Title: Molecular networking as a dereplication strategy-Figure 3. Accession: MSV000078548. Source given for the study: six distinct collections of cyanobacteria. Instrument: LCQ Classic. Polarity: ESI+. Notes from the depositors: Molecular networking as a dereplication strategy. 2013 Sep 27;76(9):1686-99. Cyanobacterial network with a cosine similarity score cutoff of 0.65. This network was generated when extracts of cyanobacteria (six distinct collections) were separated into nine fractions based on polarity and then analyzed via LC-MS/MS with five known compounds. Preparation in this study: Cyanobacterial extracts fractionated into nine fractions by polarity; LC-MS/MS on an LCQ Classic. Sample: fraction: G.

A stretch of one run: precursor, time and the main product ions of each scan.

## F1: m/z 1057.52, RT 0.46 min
* 687.10=1062
* 764.68=505
* 776.74=739
* 779.21=438
* 865.11=165
* 938.24=479
* 939.02=224
* 998.12=4553
* 1025.24=4263
* 1057.17=10000

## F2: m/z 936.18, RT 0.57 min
* 625.01=9355
* 626.06=2068
* 657.10=10000
* 658.10=3308
* 659.05=1055
* 891.32=2015
* 903.07=9780
* 904.16=3125
* 918.61=930
* 936.42=1981

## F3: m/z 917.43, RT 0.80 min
* 502.24=1263
* 551.25=8438
* 552.21=1566
* 639.00=10000
* 640.06=935
* 765.10=1372
* 830.39=1007
* 849.16=1437
* 885.28=1870
* 917.41=1020

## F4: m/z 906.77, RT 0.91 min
* 362.55=569
* 430.55=2778
* 498.53=2871
* 566.49=4395
* 634.48=8374
* 702.43=10000
* 770.41=9731
* 838.28=2058
* 839.35=1899
* 875.89=139

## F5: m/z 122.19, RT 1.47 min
* 101.69=1982
* 104.79=491
* 110.40=2080
* 122.05=10000

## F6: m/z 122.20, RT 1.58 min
* 101.70=1616
* 104.90=853
* 109.57=293
* 110.46=1940
* 122.08=10000

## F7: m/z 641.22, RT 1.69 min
* 220.83=851
* 377.07=604
* 383.03=1066
* 525.09=649
* 535.07=941
* 549.09=10000
* 563.12=2825
* 581.15=2124
* 608.92=895
* 623.20=6304

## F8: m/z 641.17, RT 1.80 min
* 221.01=1692
* 373.09=1221
* 376.96=1389
* 482.87=823
* 545.34=947
* 549.10=10000
* 563.15=3835
* 581.17=3542
* 608.85=1075
* 623.15=7295

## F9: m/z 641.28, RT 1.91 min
* 321.14=714
* 373.05=812
* 483.18=727
* 507.17=965
* 545.13=789
* 549.12=10000
* 563.16=2441
* 581.15=1852
* 623.12=5161
* 641.14=895

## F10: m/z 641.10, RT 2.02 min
* 242.65=1504
* 306.81=1779
* 373.17=1207
* 413.35=994
* 460.99=1769
* 475.10=1016
* 549.09=3760
* 563.09=1316
* 581.10=1281
* 623.11=10000

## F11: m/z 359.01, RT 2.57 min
* 182.72=1185
* 188.08=447
* 196.75=544
* 235.82=239
* 237.61=482
* 312.91=7095
* 317.68=381
* 326.88=565
* 340.92=10000
* 341.97=1360

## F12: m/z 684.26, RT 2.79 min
* 238.46=478
* 342.61=856
* 354.90=1361
* 357.68=636
* 358.54=10000
* 372.50=649
* 381.61=3892
* 428.81=9497
* 624.41=474
* 684.49=900

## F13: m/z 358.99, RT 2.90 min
* 138.87=511
* 182.80=960
* 196.92=346
* 237.49=430
* 251.14=721
* 312.94=6387
* 340.94=10000
* 341.90=431
* 351.46=584
* 353.17=1212

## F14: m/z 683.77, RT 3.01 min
* 229.76=616
* 354.91=1262
* 358.40=10000
* 381.54=4597
* 428.71=7134
* 540.20=996
* 572.39=751
* 605.68=1226
* 636.86=726
* 683.58=765

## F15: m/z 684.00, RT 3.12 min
* 284.65=370
* 324.94=412
* 342.24=417
* 354.69=1428
* 357.14=465
* 358.39=4153
* 381.35=2891
* 398.83=361
* 428.75=10000
* 488.68=564

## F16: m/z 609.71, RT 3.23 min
* 238.61=1404
* 284.60=3076
* 296.97=605
* 298.51=3765
* 307.73=495
* 325.53=765
* 354.85=10000
* 370.65=850
* 441.56=1429
* 591.94=635

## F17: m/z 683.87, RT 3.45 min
* 238.46=759
* 298.22=547
* 325.28=413
* 342.41=872
* 354.74=1400
* 357.87=1301
* 358.52=8052
* 381.40=3242
* 428.74=10000
* 444.37=403

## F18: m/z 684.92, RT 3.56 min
* 354.82=916
* 355.77=584
* 358.43=5166
* 359.49=1575
* 365.37=519
* 381.36=3008
* 382.51=715
* 428.79=10000
* 429.74=4121
* 446.74=636

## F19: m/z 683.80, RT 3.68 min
* 248.11=515
* 257.80=465
* 354.87=1624
* 358.45=5229
* 365.37=780
* 370.79=454
* 381.51=3176
* 382.56=625
* 428.77=10000
* 654.96=532

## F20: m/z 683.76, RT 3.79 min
* 268.84=673
* 284.88=709
* 307.51=801
* 354.79=1014
* 358.45=6099
* 381.45=3806
* 382.73=776
* 428.75=10000
* 607.06=568
* 650.58=827

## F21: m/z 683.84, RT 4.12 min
* 284.69=635
* 307.66=403
* 324.62=361
* 342.37=670
* 354.81=1034
* 358.54=2947
* 381.38=1987
* 391.59=493
* 428.78=10000
* 619.35=384

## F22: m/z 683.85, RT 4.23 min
* 284.59=485
* 354.78=1448
* 357.83=386
* 358.49=7056
* 381.36=2751
* 428.77=10000
* 441.74=301
* 444.69=922
* 446.12=413
* 683.45=608

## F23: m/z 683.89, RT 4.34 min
* 238.44=337
* 307.78=472
* 341.97=418
* 354.77=874
* 357.60=710
* 358.48=5283
* 381.36=3792
* 382.58=390
* 398.53=308
* 428.76=10000

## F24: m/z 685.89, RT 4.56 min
* 354.75=2009
* 358.37=7334
* 359.49=6392
* 360.51=4473
* 381.40=3950
* 382.42=4238
* 383.46=1873
* 428.82=7090
* 429.81=10000
* 430.83=9380

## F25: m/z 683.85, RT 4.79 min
* 284.48=277
* 325.08=326
* 342.25=411
* 354.87=1959
* 358.50=4866
* 364.95=273
* 381.46=2898
* 383.67=290
* 428.75=10000
* 562.50=277

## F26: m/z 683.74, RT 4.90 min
* 258.39=611
* 284.90=477
* 325.16=358
* 340.30=544
* 354.79=1289
* 358.44=5254
* 381.02=1343
* 381.79=550
* 398.95=672
* 428.76=10000

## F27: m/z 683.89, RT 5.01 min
* 224.66=643
* 284.50=790
* 341.99=1323
* 354.69=2186
* 358.01=1048
* 358.62=5039
* 365.36=668
* 381.49=5776
* 412.91=610
* 428.78=10000

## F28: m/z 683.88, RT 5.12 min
* 268.78=230
* 307.85=212
* 325.17=238
* 354.80=1229
* 358.48=5928
* 365.12=318
* 381.40=1729
* 428.77=10000
* 519.11=269
* 651.29=259

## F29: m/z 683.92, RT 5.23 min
* 298.47=260
* 324.75=294
* 341.93=251
* 354.87=1504
* 358.48=5928
* 365.32=692
* 380.25=488
* 381.36=2358
* 382.64=308
* 428.74=10000

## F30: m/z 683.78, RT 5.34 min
* 325.33=599
* 342.25=1831
* 354.83=2520
* 358.36=10000
* 365.02=753
* 372.63=693
* 381.47=5859
* 428.78=9937
* 446.26=457
* 650.17=619
